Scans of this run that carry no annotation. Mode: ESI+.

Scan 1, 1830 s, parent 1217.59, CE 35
557.44 16
694.60 18
717.61 77
846.55 52
975.44 100
1066.02 14
1086.54 18
1102.65 18
1103.66 15
1124.03 21
1136.15 14
1156.61 21
1172.77 13
1173.57 68
1181.35 25
1198.70 39
1199.51 63
1200.57 32

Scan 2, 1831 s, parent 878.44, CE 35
662.59 6
664.10 6
742.20 5
763.82 30
764.78 6
765.52 9
784.24 7
831.96 18
833.55 12
841.84 44
842.96 9
845.71 6
850.54 11
857.19 7
858.15 8
859.15 13
860.14 100
861.23 41

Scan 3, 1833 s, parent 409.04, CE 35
178.15 7
232.02 20
234.04 8
259.96 8
265.01 7
266.09 11
315.04 9
317.83 18
320.03 18
322.97 33
363.06 10
364.30 11
365.09 13
388.71 8
390.09 43
390.97 100
392.02 26
408.87 9

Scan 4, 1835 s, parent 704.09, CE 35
332.09 12
334.04 18
350.06 7
493.19 41
495.08 66
527.12 10
543.08 100
544.19 8
569.11 14
589.87 19
609.75 10
657.54 7
660.13 10
667.77 21
683.95 10
685.09 17
685.84 75
687.13 39

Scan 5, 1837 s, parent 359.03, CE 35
229.04 6
230.14 5
245.04 5
270.11 6
297.04 4
301.07 4
312.97 6
314.96 7
317.94 8
323.10 4
327.01 5
330.10 5
331.15 5
339.01 6
340.10 21
340.95 100
341.94 11
358.92 12

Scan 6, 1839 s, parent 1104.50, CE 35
717.42 28
761.43 8
828.46 4
846.35 18
975.63 13
988.46 5
989.53 9
990.50 5
1023.27 5
1042.51 7
1057.94 5
1060.90 4
1067.49 14
1068.34 10
1083.69 6
1085.76 52
1086.63 100
1087.62 10

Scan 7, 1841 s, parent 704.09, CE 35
332.27 10
333.99 16
493.10 30
495.04 42
527.10 13
543.08 100
543.98 8
567.94 11
569.09 17
589.92 17
597.20 7
645.11 7
657.95 8
667.94 18
684.18 10
685.31 27
686.10 47
687.08 32

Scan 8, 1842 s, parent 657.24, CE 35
204.02 13
274.01 8
292.22 8
366.11 33
521.00 14
542.93 24
562.80 15
584.97 7
597.93 7
611.00 17
612.33 8
613.14 20
620.97 28
628.35 9
637.02 13
638.32 26
639.03 100
640.04 21

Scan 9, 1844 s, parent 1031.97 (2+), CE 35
530.26 14
724.46 34
841.48 19
861.64 14
917.51 16
946.89 15
956.45 100
957.53 23
985.82 18
995.78 30
1008.98 16
1011.63 18
1013.29 82
1014.15 83
1106.59 25
1532.65 22
1533.70 22
1845.88 16

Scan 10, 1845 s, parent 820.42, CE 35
389.12 19
506.28 100
685.63 14
687.93 16
704.82 15
705.81 34
706.93 16
756.74 18
773.52 23
774.63 17
781.87 23
783.88 62
787.97 13
790.06 28
799.97 45
800.81 15
801.69 78
802.55 99

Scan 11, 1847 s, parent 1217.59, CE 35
717.39 80
846.45 41
975.60 100
1047.72 25
1070.03 25
1102.48 21
1126.35 22
1133.29 32
1156.87 23
1173.56 57
1180.96 30
1182.08 23
1184.94 34
1196.89 25
1198.73 47
1199.39 88
1200.23 70
1200.98 23

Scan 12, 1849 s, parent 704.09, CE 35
332.10 9
334.11 14
350.03 9
493.08 43
495.01 49
527.14 25
543.07 100
544.11 10
569.08 15
589.84 13
597.21 11
645.11 10
665.92 8
667.81 17
684.12 7
685.42 26
686.20 39
687.11 40

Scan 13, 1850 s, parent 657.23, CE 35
204.06 27
274.08 10
291.98 10
366.12 75
542.91 24
562.88 10
566.93 9
571.22 9
599.12 8
610.89 12
613.04 23
618.85 11
620.82 29
636.99 18
638.07 13
638.89 100
639.88 27
647.34 10

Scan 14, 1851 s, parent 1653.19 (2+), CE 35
951.49 14
992.82 16
1053.00 56
1054.08 14
1126.32 45
1215.19 16
1307.82 14
1316.66 82
1337.82 14
1389.64 24
1397.61 100
1434.63 17
1470.71 98
1499.10 57
1572.00 54
1580.33 90
1598.97 16
1977.58 14

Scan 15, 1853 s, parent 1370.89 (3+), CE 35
1151.50 10
1242.44 14
1272.65 50
1273.54 32
1315.71 11
1321.30 19
1343.44 14
1353.22 10
1499.50 16
1572.38 36
1581.12 14
1644.88 19
1645.69 53
1653.40 96
1654.22 25
1726.35 100
1727.14 41
1798.85 70

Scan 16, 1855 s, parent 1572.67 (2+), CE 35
1053.21 20
1126.52 16
1154.40 17
1228.17 16
1235.76 38
1308.76 11
1316.69 36
1337.99 14
1372.12 23
1389.75 100
1418.08 33
1470.61 27
1471.29 11
1475.49 15
1490.93 37
1499.26 72
1553.66 14
1554.51 14

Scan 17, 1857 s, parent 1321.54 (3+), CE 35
1126.44 7
1224.11 13
1277.61 3
1303.04 4
1389.97 3
1499.33 7
1572.04 17
1572.83 15
1579.99 7
1580.67 3
1653.36 100
1654.50 4
1655.27 4
1717.97 6
1726.37 3
1798.61 9
1799.27 6
1835.97 9

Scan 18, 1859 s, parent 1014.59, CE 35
571.46 23
634.31 23
642.17 21
652.33 40
670.20 39
670.81 26
674.37 23
751.47 64
769.32 79
840.38 23
850.36 26
868.61 69
899.75 30
977.77 21
987.31 20
994.04 31
995.74 85
996.70 100

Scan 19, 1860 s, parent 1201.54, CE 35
599.30 5
678.68 3
696.13 3
730.18 6
801.21 4
900.35 6
999.03 5
999.70 5
1086.73 4
1121.62 5
1139.54 6
1147.44 6
1157.47 8
1164.86 8
1165.50 25
1172.54 3
1173.62 6
1183.44 100

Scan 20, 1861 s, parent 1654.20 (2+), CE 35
1053.16 51
1107.97 14
1116.81 13
1308.52 12
1309.37 13
1316.87 44
1389.79 37
1397.85 69
1398.70 18
1470.51 75
1471.40 76
1499.90 34
1554.68 16
1571.94 15
1572.67 37
1580.24 32
1580.96 100
1902.71 14

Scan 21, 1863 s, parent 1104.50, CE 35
717.53 8
761.53 5
845.12 6
846.30 6
975.48 14
989.83 16
1023.30 6
1038.41 4
1042.39 5
1050.14 4
1060.47 8
1067.45 11
1068.51 13
1072.63 5
1083.89 9
1085.55 41
1086.51 100
1087.54 10

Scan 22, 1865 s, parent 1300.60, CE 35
811.17 5
999.40 5
1098.65 8
1148.94 6
1181.29 5
1186.07 5
1201.62 20
1202.26 10
1202.88 6
1238.72 7
1254.43 9
1256.73 10
1264.12 12
1264.83 18
1272.72 7
1281.92 18
1282.61 100
1283.56 6

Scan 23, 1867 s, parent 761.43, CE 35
235.04 6
263.10 6
286.22 9
360.12 40
385.30 8
431.24 23
459.15 30
471.12 6
548.41 19
565.34 11
569.31 6
587.23 26
664.42 6
701.49 14
727.45 8
742.79 16
743.65 58
744.51 100

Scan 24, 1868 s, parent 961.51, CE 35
360.19 3
459.19 3
548.35 2
560.34 2
587.31 2
659.23 3
743.63 2
744.48 6
761.50 100
943.32 5
944.55 8

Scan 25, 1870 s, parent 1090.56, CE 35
744.54 5
761.51 53
961.54 20
1072.55 100
1073.77 5

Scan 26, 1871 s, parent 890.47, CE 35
443.05 2
471.19 4
570.33 2
664.48 3
744.40 3
761.54 87
775.95 4
853.55 2
854.51 2
872.40 100
873.54 6

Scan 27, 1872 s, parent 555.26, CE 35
222.08 17
240.21 7
279.20 25
299.01 9
316.09 10
351.10 23
408.13 27
426.15 11
509.10 13
511.54 10
518.70 11
519.34 14
520.16 7
527.40 9
535.03 7
536.55 24
537.26 100
538.21 24

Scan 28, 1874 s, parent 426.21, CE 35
159.16 5
194.13 4
222.12 100
239.56 4
240.21 7
270.11 6
279.22 10
343.14 8
381.41 6
382.21 5
384.90 4
390.12 7
391.12 5
398.09 17
407.29 10
408.11 69
409.22 24
425.96 4

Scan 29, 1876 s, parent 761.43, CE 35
286.07 14
359.63 8
360.29 38
385.26 9
431.23 21
459.18 25
548.36 17
565.35 10
569.26 8
587.39 21
647.00 11
701.45 15
724.97 9
726.15 7
727.12 7
742.79 29
743.68 73
744.52 100

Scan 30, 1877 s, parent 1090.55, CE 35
548.34 2
761.51 51
961.06 3
961.69 16
1072.48 100
1073.52 6

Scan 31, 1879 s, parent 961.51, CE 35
360.26 3
548.35 4
587.26 3
659.27 3
701.45 2
743.71 3
744.60 6
761.48 100
846.96 3
924.56 4
926.58 3
940.82 2
942.15 4
943.10 15
944.34 13

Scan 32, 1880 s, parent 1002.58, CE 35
683.29 15
701.35 13
764.35 27
767.22 12
782.38 43
796.41 34
800.37 64
814.28 33
859.69 12
877.42 60
887.62 15
895.42 100
913.06 82
913.69 83
966.05 22
974.87 14
983.84 49
984.55 66

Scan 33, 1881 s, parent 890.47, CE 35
627.36 2
761.49 28
808.25 4
816.30 3
817.03 9
817.71 3
825.54 5
826.45 2
853.85 3
863.06 6
863.93 3
871.34 19
872.46 100
880.65 13
881.49 3

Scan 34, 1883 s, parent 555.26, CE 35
222.25 6
279.19 14
351.19 10
408.35 13
426.43 5
441.13 6
460.96 5
483.01 5
493.12 5
509.20 12
511.00 10
519.07 13
520.28 5
527.11 6
534.99 6
536.11 9
537.12 100
538.09 18

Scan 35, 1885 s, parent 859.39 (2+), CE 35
299.11 45
408.29 24
537.27 34
557.46 30
696.34 98
697.02 46
813.50 48
840.66 42
841.68 65
905.39 35
928.46 68
1113.60 100
1114.65 27
1181.42 41
1228.58 73
1310.55 49
1391.69 66
1457.66 32

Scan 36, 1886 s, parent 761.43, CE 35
286.19 13
360.22 45
385.27 10
431.23 29
459.30 24
548.25 28
565.37 14
569.15 10
587.24 27
646.60 13
647.45 13
701.32 27
724.89 17
726.61 10
727.39 10
742.70 40
743.56 84
744.46 100

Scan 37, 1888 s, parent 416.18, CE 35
196.12 6
198.98 6
226.14 8
244.13 16
282.12 7
283.17 45
301.09 54
322.06 5
327.07 6
328.09 9
329.12 9
354.14 6
372.04 8
380.06 17
381.15 11
397.63 33
398.24 100
399.14 95

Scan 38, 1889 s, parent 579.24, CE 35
283.13 7
301.15 5
398.24 13
416.24 4
446.15 8
464.08 17
465.06 7
485.17 4
517.24 8
532.84 6
534.16 5
535.06 6
543.11 14
558.82 5
560.46 18
561.23 100
562.19 10
569.62 6

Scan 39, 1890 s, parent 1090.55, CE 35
744.48 4
761.52 63
788.43 2
961.60 22
1045.87 3
1046.78 2
1053.65 3
1054.68 2
1071.68 12
1072.56 100
1073.60 9

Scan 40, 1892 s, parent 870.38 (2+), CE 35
627.24 27
698.63 11
707.36 10
755.85 11
797.62 23
798.60 22
806.26 27
807.12 19
813.45 17
835.27 21
844.21 10
851.79 28
852.77 100
853.56 50
861.35 20
927.35 13
1113.63 15
1332.53 10

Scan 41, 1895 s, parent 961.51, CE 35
542.19 3
548.32 3
743.57 3
744.53 5
761.50 100
824.82 3
846.79 5
908.06 3
915.09 4
921.78 3
924.93 6
925.95 3
926.66 3
941.11 5
942.50 11
943.25 15
943.91 6
944.67 7

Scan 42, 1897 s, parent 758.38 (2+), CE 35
351.30 16
537.31 16
565.40 36
643.86 23
713.28 16
719.24 17
721.89 30
736.80 23
737.44 26
738.38 29
739.76 100
740.64 56
748.60 22
890.50 44
891.63 17
961.57 50
962.55 17
1090.57 22

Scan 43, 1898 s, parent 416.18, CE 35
225.99 5
244.02 10
282.44 10
283.18 23
301.17 37
322.00 5
327.07 4
327.98 13
329.12 10
370.98 6
372.10 12
373.03 5
380.13 11
381.13 6
388.03 9
397.28 20
398.15 100
399.17 56

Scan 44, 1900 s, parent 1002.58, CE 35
729.39 10
764.33 18
782.52 35
796.59 13
800.49 37
814.25 28
877.55 30
887.73 12
894.82 20
895.48 63
913.61 100
965.67 19
966.47 21
981.50 11
982.52 12
983.68 47
984.46 94
985.59 10

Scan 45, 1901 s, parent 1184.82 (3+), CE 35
949.21 30
1006.87 41
1091.81 46
1118.70 28
1119.32 41
1130.87 30
1137.97 94
1146.89 39
1147.91 35
1148.91 33
1164.92 45
1166.30 49
1167.31 100
1271.25 41
1335.58 38
1336.21 42
1393.36 79
1500.64 53

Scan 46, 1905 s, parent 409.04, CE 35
232.00 16
265.31 8
266.03 14
279.16 37
318.10 13
320.09 9
322.98 29
355.02 13
364.20 9
365.08 14
367.27 12
372.17 12
373.08 18
389.13 9
390.28 50
391.10 100
392.31 12
408.81 12

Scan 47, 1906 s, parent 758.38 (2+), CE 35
537.17 29
565.38 42
566.46 24
719.39 33
722.18 27
723.10 24
726.94 24
728.12 24
737.23 57
738.26 35
739.42 40
740.32 85
741.10 100
890.60 62
891.55 30
961.51 62
962.52 41
1091.59 26

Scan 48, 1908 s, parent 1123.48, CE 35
736.42 19
802.71 3
864.98 5
865.64 12
931.30 4
990.79 3
994.60 10
1012.47 5
1061.51 7
1079.04 4
1079.72 4
1087.34 9
1088.89 4
1092.67 4
1094.61 4
1104.69 23
1105.54 100
1106.79 5

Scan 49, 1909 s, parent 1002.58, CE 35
697.27 15
764.46 27
782.41 40
796.30 20
800.41 47
814.41 30
877.34 32
887.82 28
895.76 35
913.50 97
939.31 19
944.31 14
957.67 14
965.95 33
982.92 14
983.73 68
984.51 100
985.31 36

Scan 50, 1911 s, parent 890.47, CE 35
761.59 43
775.76 8
808.26 5
816.66 6
817.51 4
825.60 5
826.53 5
843.94 4
851.28 3
853.74 7
854.68 4
862.64 6
863.60 4
869.98 4
871.48 27
872.36 100
873.16 19
880.60 9

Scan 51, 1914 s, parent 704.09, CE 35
332.14 10
493.12 65
495.15 37
527.21 22
543.06 66
544.12 9
569.16 9
589.99 19
609.89 9
645.17 16
658.04 10
659.33 11
660.18 9
667.58 23
683.58 10
685.69 100
687.04 44
694.40 14

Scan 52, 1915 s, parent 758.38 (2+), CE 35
537.32 10
546.96 14
555.40 13
565.41 20
621.93 14
643.82 29
711.84 15
719.46 14
721.93 28
737.52 27
738.34 14
739.02 13
739.93 100
741.12 34
748.68 13
890.37 26
961.61 26
1090.56 21

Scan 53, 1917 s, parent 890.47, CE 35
761.54 31
776.03 7
808.22 4
816.62 7
817.57 5
825.54 5
830.66 3
843.67 3
846.01 2
851.54 3
853.57 6
854.51 5
863.31 6
870.02 3
871.52 23
872.48 100
880.41 3
881.24 6

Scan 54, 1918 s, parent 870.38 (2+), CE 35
559.27 11
627.24 28
698.89 15
755.74 37
797.50 40
806.37 21
807.07 23
810.64 14
823.68 25
825.75 11
833.87 26
842.73 16
849.88 14
851.75 97
852.62 100
853.58 17
1113.51 26
1332.62 18

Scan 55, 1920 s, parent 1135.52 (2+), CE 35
853.65 16
861.34 18
870.08 22
1007.55 19
1020.98 33
1025.12 44
1033.72 100
1054.45 18
1075.29 26
1077.58 16
1097.49 25
1098.82 16
1113.89 18
1115.76 42
1116.79 61
1117.56 73
1118.55 21
1796.51 16

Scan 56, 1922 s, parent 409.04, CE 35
232.01 12
265.96 19
279.14 29
314.96 8
323.02 21
355.05 23
362.99 14
364.89 11
366.00 9
367.12 9
367.93 8
372.41 10
373.20 16
389.21 8
390.26 51
391.06 100
392.08 23
408.94 9

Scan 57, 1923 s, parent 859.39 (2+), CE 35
299.20 34
557.37 30
696.58 90
745.05 41
746.02 36
778.36 34
813.55 27
841.00 67
841.79 100
842.64 44
850.57 29
928.48 38
1113.62 68
1114.71 28
1182.50 29
1228.74 44
1229.70 26
1391.50 33

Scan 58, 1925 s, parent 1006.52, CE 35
389.19 13
488.33 9
557.09 10
656.33 49
670.42 14
674.43 10
688.37 9
725.40 16
743.25 8
820.36 100
838.52 31
855.94 7
856.55 14
874.42 12
970.92 8
987.68 9
988.58 19
989.47 11

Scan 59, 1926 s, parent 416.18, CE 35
244.09 6
282.11 5
283.15 15
301.12 27
322.07 6
326.96 6
327.98 15
371.25 5
372.15 12
375.06 5
380.07 10
381.16 9
387.65 6
395.97 10
397.34 28
398.10 100
399.09 59
399.85 4

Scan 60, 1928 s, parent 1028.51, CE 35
868.53 8
896.55 4
913.87 5
914.79 3
939.68 3
981.49 3
983.47 2
991.78 2
993.30 4
998.58 3
1007.99 2
1009.75 9
1010.83 23
1011.59 100

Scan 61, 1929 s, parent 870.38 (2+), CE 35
627.31 16
740.43 8
755.74 27
780.02 8
797.82 23
805.83 13
806.50 15
813.00 8
823.56 11
826.44 8
833.87 34
835.14 11
849.74 11
851.00 14
852.04 100
853.21 33
1113.74 14
1332.53 9

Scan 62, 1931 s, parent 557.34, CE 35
175.15 11
270.06 11
355.33 6
365.24 8
383.16 7
442.82 10
462.98 8
495.24 9
497.17 8
511.09 6
513.35 21
521.20 10
522.19 14
523.30 10
536.86 9
538.30 13
539.18 100
540.33 58

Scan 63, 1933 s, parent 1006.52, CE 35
389.21 15
488.31 12
656.35 50
670.25 22
674.34 14
688.35 16
725.19 12
803.36 11
819.80 9
820.54 100
838.32 48
856.45 25
874.25 9
891.81 11
970.09 17
987.74 25
988.67 31
989.50 11

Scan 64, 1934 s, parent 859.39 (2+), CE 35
537.19 21
557.56 19
696.50 68
744.95 42
777.67 17
812.62 19
813.37 39
820.71 15
822.89 40
837.28 18
838.97 19
840.72 100
841.68 97
928.52 22
1113.60 44
1228.67 16
1310.46 19
1391.69 16

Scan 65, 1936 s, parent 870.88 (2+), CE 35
627.24 23
755.92 21
756.89 16
797.29 12
798.15 21
806.46 18
807.10 16
813.53 10
824.12 11
824.84 10
834.08 13
835.06 19
849.95 11
851.97 44
852.75 100
853.49 44
861.57 15
927.42 10

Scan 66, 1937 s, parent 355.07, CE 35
239.04 3
240.66 3
260.89 4
266.96 95
285.01 11
310.11 4
310.99 7
312.02 4
313.14 3
313.95 4
319.17 4
326.08 3
326.97 6
334.98 4
336.80 100
337.50 3
338.10 7
354.73 10

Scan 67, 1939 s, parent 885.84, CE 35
749.82 13
771.14 21
772.07 11
814.95 14
824.06 13
831.67 10
839.39 20
841.46 15
842.53 11
848.99 17
849.98 19
853.94 14
854.82 24
859.00 12
865.10 19
866.51 35
867.38 100
868.07 84

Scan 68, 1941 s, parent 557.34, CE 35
175.06 6
270.18 7
394.04 5
443.00 8
460.52 4
463.01 10
472.09 5
495.24 7
496.48 8
497.38 6
510.95 5
513.29 17
520.84 8
522.28 12
537.03 10
538.27 16
539.11 100
540.22 54

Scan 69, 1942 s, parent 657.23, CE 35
204.10 15
274.11 7
291.95 12
366.06 38
521.19 7
542.97 26
562.84 12
563.95 8
585.06 6
594.61 6
597.14 5
610.81 7
613.00 13
620.82 27
636.89 8
638.27 15
639.02 100
640.11 19

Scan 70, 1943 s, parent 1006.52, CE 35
389.31 14
488.21 14
556.94 14
656.36 60
670.42 18
688.33 17
725.25 20
743.18 13
803.23 13
820.34 100
838.48 38
856.32 29
874.33 15
891.88 21
969.89 18
985.91 15
988.08 64
988.77 27

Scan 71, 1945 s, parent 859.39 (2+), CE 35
299.18 31
408.29 20
696.60 90
745.02 31
777.68 20
813.52 41
822.98 27
823.78 32
841.21 100
841.98 63
842.64 39
928.45 29
1113.56 52
1228.58 47
1229.72 20
1310.46 24
1391.58 30
1392.71 22

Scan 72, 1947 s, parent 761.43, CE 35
360.29 13
431.28 12
459.25 18
548.27 12
587.46 12
624.90 8
646.37 12
647.09 26
666.98 10
701.16 16
714.69 14
717.32 12
722.81 12
724.84 31
740.82 18
742.81 100
743.65 64
744.47 71

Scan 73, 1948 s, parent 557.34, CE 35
175.20 6
270.11 10
394.13 13
443.18 8
462.81 13
477.01 7
495.25 7
497.37 11
511.04 12
513.27 30
514.18 6
520.92 28
522.12 13
529.07 7
536.89 16
538.40 22
539.09 100
540.21 58

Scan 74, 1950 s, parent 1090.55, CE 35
508.23 5
565.34 3
760.98 9
761.61 44
937.22 4
961.54 14
974.95 3
975.74 14
999.82 3
1030.18 4
1043.72 4
1045.61 4
1053.82 8
1054.71 5
1059.23 6
1071.73 28
1072.61 100
1073.59 6

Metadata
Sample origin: Homo sapiens
Instrument: Thermo LTQ XL
Study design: In-gel proteomic characterization of pooled exercise-induced sweat to deepen coverage of the sweat protein content. Pooled sweat was separated on two SDS-PAGE gels with different loading (peptide-based vs protein-based), and gel slices were analysed.
Preparation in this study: Sweat pooled, frozen, lyophilized; SDS-PAGE in 2 gels (175 ug peptides or 2 ug protein), slices excised, in-gel digested, reversed-phase nanoLC-MS/MS (Easy-Spray PepMap) on LTQ XL.
Treatment: exercise on treadmill
Material: sweat
Method: gel loaded with 175ug_Peptide
Fraction: gel slice 4
Dataset: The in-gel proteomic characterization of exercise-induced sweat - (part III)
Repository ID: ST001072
